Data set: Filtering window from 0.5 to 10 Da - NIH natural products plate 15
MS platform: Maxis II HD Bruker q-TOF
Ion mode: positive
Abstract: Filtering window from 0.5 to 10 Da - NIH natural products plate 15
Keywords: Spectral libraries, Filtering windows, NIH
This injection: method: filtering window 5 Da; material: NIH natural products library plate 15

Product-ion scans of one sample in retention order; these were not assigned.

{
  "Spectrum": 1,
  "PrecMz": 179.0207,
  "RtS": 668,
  "data": [[163.041, 9], [119.049, 24], [101.003, 100], [91.058, 6]]
}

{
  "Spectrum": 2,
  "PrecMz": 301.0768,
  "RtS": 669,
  "data": [[183.030, 11], [166.023, 10], [165.018, 100]]
}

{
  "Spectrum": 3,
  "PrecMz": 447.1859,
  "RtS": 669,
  "data": [[445.167, 10], [331.050, 5], [330.054, 5], [324.057, 20], [323.050, 100], [257.107, 13], [257.082, 30], [167.046, 4]]
}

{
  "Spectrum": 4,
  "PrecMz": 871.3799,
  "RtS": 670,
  "data": [[448.180, 32], [447.177, 100], [323.055, 11], [301.069, 4]]
}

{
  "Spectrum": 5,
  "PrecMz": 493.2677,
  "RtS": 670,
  "data": [[302.074, 18], [301.070, 100], [285.079, 6], [183.026, 5], [166.024, 4], [165.019, 36]]
}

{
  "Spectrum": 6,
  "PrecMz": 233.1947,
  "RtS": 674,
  "data": [[178.129, 7], [177.128, 21], [170.956, 8], [164.114, 12], [163.112, 100], [154.938, 5], [152.946, 8], [150.102, 4], [149.096, 20], [136.083, 7], [135.081, 85], [107.063, 5], [107.048, 11], [69.070, 6]]
}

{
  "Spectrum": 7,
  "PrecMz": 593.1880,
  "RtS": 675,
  "data": [[433.107, 4], [325.107, 17], [324.094, 11], [323.090, 65], [311.093, 8], [294.078, 14], [293.079, 100], [254.018, 9], [253.042, 4], [223.030, 7], [222.027, 11], [107.967, 4]]
}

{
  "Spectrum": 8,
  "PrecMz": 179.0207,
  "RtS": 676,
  "data": [[163.039, 12], [162.974, 8], [119.047, 15], [101.951, 5], [101.003, 100], [91.056, 5]]
}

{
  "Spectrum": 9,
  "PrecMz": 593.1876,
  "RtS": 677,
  "data": [[593.180, 100], [496.405, 1], [495.382, 1], [327.199, 1], [325.111, 1], [324.097, 2], [323.094, 11], [294.089, 1], [293.115, 1], [293.077, 10], [274.912, 1], [271.090, 1], [266.063, 1], [257.248, 1], [254.026, 1], [252.036, 1], [222.027, 1], [219.068, 1], [213.227, 1], [178.132, 1], [133.085, 1], [127.076, 1], [89.060, 1]]
}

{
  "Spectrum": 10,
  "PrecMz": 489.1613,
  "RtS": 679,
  "data": [[297.072, 8], [283.055, 10], [269.079, 4], [215.066, 20], [214.061, 100], [213.053, 13]]
}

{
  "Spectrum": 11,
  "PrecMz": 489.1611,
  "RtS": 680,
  "data": [[457.125, 5], [299.086, 4], [297.072, 10], [283.058, 9], [269.078, 6], [215.066, 20], [214.061, 100], [213.051, 10]]
}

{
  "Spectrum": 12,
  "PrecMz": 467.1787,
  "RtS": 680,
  "data": [[437.152, 4], [436.146, 24], [435.143, 100], [407.151, 12], [275.090, 20], [248.099, 15], [247.097, 86], [244.070, 6], [243.065, 10], [219.068, 13]]
}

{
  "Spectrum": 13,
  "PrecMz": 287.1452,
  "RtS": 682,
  "data": [[285.113, 28], [279.234, 6], [275.051, 7], [273.093, 7], [270.249, 7], [269.243, 21], [266.992, 10], [264.931, 10], [264.062, 6], [239.037, 7], [233.136, 6], [230.053, 19], [229.052, 100], [228.041, 7], [226.079, 8], [223.118, 10], [215.031, 8], [209.018, 7], [203.939, 7], [188.961, 7], [180.050, 8], [160.961, 8], [153.002, 23], [137.013, 7], [135.042, 7], [123.118, 9], [101.001, 8], [96.080, 6]]
}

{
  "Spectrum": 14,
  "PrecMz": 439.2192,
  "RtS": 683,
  "data": [[384.154, 9], [383.147, 31], [315.050, 12], [206.126, 18], [205.123, 100], [203.180, 12], [191.180, 7], [109.100, 4], [95.086, 5]]
}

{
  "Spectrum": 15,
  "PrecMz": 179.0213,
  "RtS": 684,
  "data": [[177.057, 7], [119.048, 31], [101.003, 100], [91.055, 5]]
}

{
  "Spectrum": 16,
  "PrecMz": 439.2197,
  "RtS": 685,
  "data": [[384.150, 13], [383.147, 43], [372.153, 10], [371.148, 32], [355.154, 5], [315.086, 11], [315.051, 7], [303.086, 4], [247.096, 11], [233.081, 18], [219.101, 12], [206.126, 14], [205.123, 100], [204.109, 5], [203.107, 38], [191.034, 6], [164.044, 7], [163.039, 42], [151.076, 16], [151.039, 7], [137.060, 25], [135.045, 4], [69.071, 4]]
}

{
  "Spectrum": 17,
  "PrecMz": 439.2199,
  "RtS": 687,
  "data": [[384.152, 16], [383.149, 53], [372.154, 10], [371.149, 39], [355.151, 5], [315.085, 14], [315.052, 4], [303.087, 5], [247.096, 12], [233.081, 22], [219.102, 14], [206.126, 15], [205.123, 100], [204.111, 8], [203.107, 46], [191.034, 5], [164.043, 5], [163.039, 37], [151.076, 16], [151.039, 7], [137.060, 26], [69.071, 4]]
}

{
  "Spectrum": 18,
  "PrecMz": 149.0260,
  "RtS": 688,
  "data": [[149.024, 100], [123.965, 1], [122.041, 1], [121.029, 12]]
}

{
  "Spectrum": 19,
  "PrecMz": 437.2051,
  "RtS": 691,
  "data": [[383.147, 14], [382.133, 18], [381.132, 100], [371.150, 7], [353.136, 9], [326.074, 5], [325.069, 17], [316.057, 6], [315.048, 39], [298.078, 10], [297.076, 64], [234.086, 5], [233.079, 12], [205.122, 14], [203.106, 5], [177.018, 8], [163.039, 7]]
}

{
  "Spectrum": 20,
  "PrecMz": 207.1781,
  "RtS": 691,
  "data": [[207.175, 10], [205.161, 9], [205.079, 6], [203.142, 6], [201.009, 6], [200.983, 9], [196.065, 6], [186.928, 23], [185.127, 6], [184.929, 6], [184.096, 10], [175.098, 65], [174.994, 6], [168.917, 10], [166.094, 14], [162.976, 9], [152.116, 24], [152.007, 6], [151.111, 72], [150.024, 19], [149.022, 100], [148.998, 6], [148.089, 12], [132.108, 6], [123.118, 13], [109.063, 6], [84.962, 16], [70.944, 5]]
}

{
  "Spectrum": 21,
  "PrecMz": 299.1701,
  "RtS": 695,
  "data": [[258.121, 15], [257.118, 71], [244.106, 19], [243.103, 100], [201.055, 12], [187.040, 6]]
}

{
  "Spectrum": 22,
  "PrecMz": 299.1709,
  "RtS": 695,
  "data": [[258.121, 14], [257.118, 70], [244.106, 18], [243.103, 100], [201.056, 9], [187.039, 5]]
}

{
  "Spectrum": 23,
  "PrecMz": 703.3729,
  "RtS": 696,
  "data": [[406.206, 25], [405.204, 100], [322.150, 16], [321.146, 83]]
}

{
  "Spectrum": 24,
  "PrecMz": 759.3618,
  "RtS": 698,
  "data": [[462.199, 34], [461.193, 100], [321.143, 16], [320.260, 5], [320.232, 7], [319.225, 18]]
}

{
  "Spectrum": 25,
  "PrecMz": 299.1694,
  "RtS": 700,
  "data": [[297.147, 33], [279.228, 6], [259.120, 5], [258.119, 14], [257.250, 16], [257.118, 87], [255.103, 5], [251.200, 9], [250.058, 33], [247.071, 5], [244.105, 25], [243.101, 100], [242.094, 12], [241.084, 29], [238.069, 9], [230.075, 7], [229.062, 53], [223.129, 6], [221.059, 6], [220.057, 19], [216.987, 5], [205.122, 17], [201.060, 6], [187.043, 7], [149.130, 5], [149.061, 7], [95.084, 6], [79.020, 20]]
}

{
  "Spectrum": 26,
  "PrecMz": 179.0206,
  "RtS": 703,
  "data": [[177.092, 64], [177.058, 6], [163.073, 4], [163.039, 7], [158.974, 6], [146.072, 29], [121.065, 7], [120.051, 8], [119.050, 32], [102.999, 7], [101.003, 100], [91.052, 5]]
}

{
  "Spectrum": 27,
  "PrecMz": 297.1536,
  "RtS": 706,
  "data": [[255.102, 15], [242.089, 18], [241.086, 100], [223.076, 5]]
}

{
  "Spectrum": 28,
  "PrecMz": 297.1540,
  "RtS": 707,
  "data": [[255.102, 13], [242.088, 16], [241.087, 100], [223.076, 5]]
}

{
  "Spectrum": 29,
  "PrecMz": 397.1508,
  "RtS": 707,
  "data": [[338.145, 5], [337.141, 16], [320.134, 25], [319.129, 100], [163.040, 10], [101.004, 11]]
}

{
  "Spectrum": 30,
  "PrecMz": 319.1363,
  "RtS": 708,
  "data": [[317.193, 20], [296.052, 11], [291.103, 100], [284.051, 10], [279.032, 8], [277.019, 10], [275.026, 16], [271.037, 14], [257.013, 43], [243.294, 8], [242.978, 10], [242.279, 21], [241.156, 14], [241.024, 8], [240.988, 15], [239.103, 15], [239.004, 9], [198.996, 15], [193.091, 8], [183.056, 9], [180.982, 15], [179.966, 23], [177.136, 8], [162.971, 50], [141.089, 8], [138.017, 8], [119.006, 8], [81.072, 11]]
}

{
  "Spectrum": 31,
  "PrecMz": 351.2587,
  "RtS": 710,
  "data": [[349.183, 18], [331.301, 25], [313.290, 10], [295.279, 7], [295.083, 22], [294.076, 100], [135.121, 5], [117.075, 7], [113.078, 10], [111.119, 4], [99.061, 6], [95.084, 5], [81.068, 9], [79.021, 4], [77.008, 6], [67.054, 4]]
}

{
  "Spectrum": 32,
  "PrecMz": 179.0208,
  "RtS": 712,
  "data": [[177.054, 11], [163.037, 9], [119.049, 31], [107.049, 9], [101.003, 100], [91.054, 8]]
}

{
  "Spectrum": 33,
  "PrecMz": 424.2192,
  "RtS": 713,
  "data": [[369.152, 26], [368.149, 100], [352.154, 5], [301.069, 7], [297.100, 6], [282.078, 4], [165.018, 4]]
}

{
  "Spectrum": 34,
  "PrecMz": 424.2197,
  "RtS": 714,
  "data": [[369.150, 23], [368.148, 100], [301.070, 6], [282.076, 4]]
}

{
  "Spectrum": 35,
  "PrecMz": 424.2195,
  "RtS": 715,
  "data": [[370.155, 4], [369.152, 22], [368.149, 100], [301.068, 10], [297.098, 6], [282.073, 7]]
}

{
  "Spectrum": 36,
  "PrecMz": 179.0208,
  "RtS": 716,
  "data": [[176.085, 7], [173.083, 7], [164.078, 31], [163.038, 12], [162.977, 7], [155.070, 6], [121.064, 4], [120.053, 4], [119.048, 28], [102.007, 6], [101.003, 100], [91.054, 8], [84.959, 9]]
}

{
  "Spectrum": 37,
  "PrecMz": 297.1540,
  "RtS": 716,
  "data": [[257.150, 5], [256.106, 14], [255.102, 74], [242.090, 20], [241.086, 100], [223.075, 11]]
}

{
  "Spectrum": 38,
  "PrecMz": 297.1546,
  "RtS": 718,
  "data": [[256.105, 13], [255.102, 78], [242.090, 16], [241.087, 100], [223.076, 10]]
}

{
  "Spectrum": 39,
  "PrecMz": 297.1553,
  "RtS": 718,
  "data": [[256.105, 13], [255.102, 75], [242.089, 17], [241.087, 100], [223.075, 8]]
}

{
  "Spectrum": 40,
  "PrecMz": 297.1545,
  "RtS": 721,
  "data": [[257.153, 9], [256.104, 12], [255.102, 70], [243.092, 8], [242.089, 11], [241.086, 100], [223.082, 7], [95.085, 5]]
}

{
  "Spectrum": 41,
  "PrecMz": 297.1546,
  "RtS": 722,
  "data": [[257.248, 6], [257.152, 11], [256.105, 8], [255.101, 36], [242.088, 10], [241.086, 100]]
}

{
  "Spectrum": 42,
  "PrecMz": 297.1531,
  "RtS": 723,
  "data": [[257.246, 4], [257.150, 9], [256.101, 7], [255.102, 41], [243.099, 5], [242.085, 11], [241.086, 100], [223.079, 6]]
}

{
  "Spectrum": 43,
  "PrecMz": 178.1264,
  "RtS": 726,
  "data": [[178.123, 100], [164.075, 8], [163.039, 7], [162.973, 3], [119.049, 22], [101.950, 3], [101.003, 61]]
}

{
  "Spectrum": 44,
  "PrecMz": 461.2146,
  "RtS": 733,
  "data": [[264.200, 8], [263.198, 52], [222.996, 21], [222.001, 10], [220.998, 100], [201.014, 7]]
}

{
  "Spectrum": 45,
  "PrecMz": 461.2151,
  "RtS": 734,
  "data": [[264.202, 7], [263.198, 53], [222.995, 19], [220.998, 100]]
}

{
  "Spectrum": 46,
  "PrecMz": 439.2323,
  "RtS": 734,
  "data": [[409.196, 8], [408.203, 6], [407.198, 25], [389.187, 10], [321.125, 15], [267.078, 10], [201.013, 27], [200.019, 10], [199.016, 100], [177.163, 4], [153.127, 9], [135.117, 7], [109.102, 4]]
}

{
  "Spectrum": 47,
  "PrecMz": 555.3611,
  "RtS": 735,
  "data": [[269.176, 8], [252.167, 16], [251.165, 100], [234.157, 16], [233.154, 77], [223.170, 6], [215.144, 12], [209.155, 6], [205.160, 16], [191.143, 7], [188.151, 5], [187.149, 23], [181.158, 7], [181.087, 5], [173.132, 15], [163.148, 18], [163.075, 11], [151.076, 8], [149.061, 4], [135.080, 7], [133.092, 5], [131.085, 4], [121.101, 5], [119.085, 4], [111.080, 5], [83.085, 5]]
}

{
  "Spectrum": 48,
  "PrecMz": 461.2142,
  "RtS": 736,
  "data": [[263.196, 66], [222.997, 30], [220.997, 100]]
}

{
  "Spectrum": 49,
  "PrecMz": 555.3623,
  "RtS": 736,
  "data": [[269.174, 11], [252.167, 17], [251.165, 100], [234.157, 10], [233.154, 71], [223.169, 6], [215.142, 9], [209.154, 6], [205.159, 17], [191.143, 7], [187.149, 19], [181.160, 5], [181.087, 6], [173.132, 12], [163.149, 14], [163.076, 10], [151.076, 7], [149.060, 5], [135.080, 5], [131.086, 4]]
}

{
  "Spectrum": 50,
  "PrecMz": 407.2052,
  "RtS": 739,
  "data": [[407.200, 15], [391.185, 10], [390.193, 10], [389.188, 34], [361.192, 5], [319.109, 4], [239.046, 8], [201.012, 23], [200.021, 7], [199.016, 100], [177.165, 15], [171.023, 9], [139.113, 4], [135.118, 8]]
}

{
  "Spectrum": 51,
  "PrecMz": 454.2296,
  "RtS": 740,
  "data": [[400.162, 4], [399.163, 29], [398.159, 100], [366.132, 5], [312.087, 7], [296.090, 10], [294.076, 4]]
}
